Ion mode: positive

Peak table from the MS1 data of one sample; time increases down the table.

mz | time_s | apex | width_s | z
130.007 | 11 | 4.1e1 | 5 | -
143.960 | 14 | 4.1e1 | 12 | -
130.009 | 21 | 3.3e1 | 3 | -
118.942 | 22 | 4.1e1 | 19 | -
143.960 | 22 | 4.3e1 | 12 | -
186.955 | 29 | 3.6e1 | 8 | -
143.959 | 32 | 4.1e1 | 14 | -
118.943 | 33 | 4.2e1 | 24 | -
186.959 | 33 | 3.5e1 | 7 | -
145.933 | 35 | 3.8e1 | 3 | -
158.003 | 37 | 6.5e1 | 11 | -
112.112 | 40 | 5.0e1 | 4 | -
384.916 | 43 | 1.3e2 | 4 | -
410.913 | 43 | 1.0e2 | 4 | -
656.836 | 43 | 9.8e1 | 3 | 1
399.896 | 43 | 6.1e1 | 4 | -
152.036 | 43 | 4.3e1 | 2 | -
116.987 | 43 | 3.5e1 | 4 | -
312.913 | 43 | 1.4e2 | 3 | 1
202.971 | 43 | 1.4e2 | 5 | 1
268.944 | 43 | 1.3e2 | 3 | -
639.864 | 43 | 1.3e2 | 3 | -
641.860 | 43 | 1.2e2 | 4 | -
201.974 | 43 | 1.2e2 | 4 | -
184.959 | 43 | 1.1e2 | 4 | -
642.853 | 43 | 1.1e2 | 3 | 1
654.838 | 43 | 1.0e2 | 3 | -
149.954 | 43 | 9.5e1 | 4 | -
540.862 | 43 | 8.9e1 | 3 | -
383.919 | 43 | 8.7e1 | 4 | -
428.884 | 43 | 8.3e1 | 3 | -
414.875 | 43 | 8.1e1 | 4 | -
412.912 | 43 | 7.5e1 | 3 | -
385.911 | 43 | 7.5e1 | 3 | -
655.838 | 43 | 7.4e1 | 4 | -
100.024 | 43 | 7.1e1 | 4 | -
110.266 | 43 | 6.9e1 | 3 | -
542.863 | 43 | 6.9e1 | 3 | 1
222.905 | 43 | 6.8e1 | 3 | -
411.912 | 43 | 6.8e1 | 3 | -
270.943 | 43 | 6.6e1 | 3 | -
269.943 | 43 | 6.5e1 | 3 | -
526.881 | 43 | 6.4e1 | 3 | 1
105.003 | 43 | 6.1e1 | 4 | -
524.887 | 43 | 5.8e1 | 3 | -
133.000 | 43 | 5.5e1 | 4 | -
267.923 | 43 | 4.9e1 | 4 | -
672.812 | 43 | 4.8e1 | 4 | -
130.017 | 43 | 4.3e1 | 3 | -
151.950 | 43 | 4.1e1 | 3 | -
572.809 | 43 | 3.7e1 | 3 | -
416.868 | 43 | 3.6e1 | 3 | -
452.876 | 43 | 3.4e1 | 3 | -
214.914 | 44 | 1.2e2 | 4 | -
442.862 | 44 | 9.9e1 | 4 | -
263.931 | 44 | 9.8e1 | 3 | -
123.041 | 44 | 8.1e1 | 4 | -
427.889 | 44 | 7.5e1 | 3 | -
541.859 | 44 | 6.5e1 | 3 | -
557.843 | 44 | 5.4e1 | 2 | -
296.936 | 44 | 5.3e1 | 4 | -
129.022 | 44 | 4.9e1 | 4 | -
284.921 | 44 | 4.8e1 | 3 | -
265.929 | 44 | 6.5e1 | 4 | -
153.033 | 44 | 3.4e1 | 4 | -
105.963 | 45 | 3.4e1 | 4 | -
1068.367 | 47 | 9.2e1 | 3 | -
196.045 | 49 | 1.0e2 | 2 | -
309.919 | 50 | 1.4e2 | 2 | -
184.073 | 50 | 9.3e1 | 3 | -
131.054 | 51 | 7.1e1 | 4 | -
104.356 | 51 | 1.2e2 | 2 | -
105.111 | 51 | 1.2e2 | 4 | -
104.401 | 51 | 7.2e1 | 2 | -
214.057 | 52 | 1.0e2 | 3 | -
102.054 | 52 | 9.3e1 | 4 | -
149.067 | 52 | 5.3e1 | 3 | -
159.076 | 52 | 1.1e2 | 3 | -
263.080 | 52 | 5.7e1 | 3 | -
383.077 | 54 | 3.5e1 | 3 | -
604.997 | 54 | 4.9e1 | 4 | -
427.084 | 55 | 1.2e2 | 3 | -
1201.186 | 55 | 1.0e2 | 3 | -
343.120 | 55 | 8.6e1 | 3 | -
174.040 | 55 | 6.2e1 | 4 | -
476.149 | 56 | 1.2e2 | 3 | -
448.152 | 56 | 1.1e2 | 3 | -
475.160 | 56 | 8.7e1 | 2 | -
1067.268 | 56 | 8.4e1 | 2 | -
189.040 | 56 | 7.8e1 | 5 | -
1006.191 | 56 | 7.3e1 | 3 | -
432.161 | 56 | 6.5e1 | 3 | -
157.013 | 56 | 5.5e1 | 8 | -
462.169 | 56 | 4.8e1 | 2 | -
134.046 | 56 | 4.5e1 | 6 | -
365.089 | 56 | 1.4e2 | 3 | -
837.100 | 56 | 1.3e2 | 3 | -
348.061 | 56 | 1.1e2 | 2 | -
163.059 | 56 | 1.1e2 | 4 | -
337.083 | 56 | 8.2e1 | 2 | -
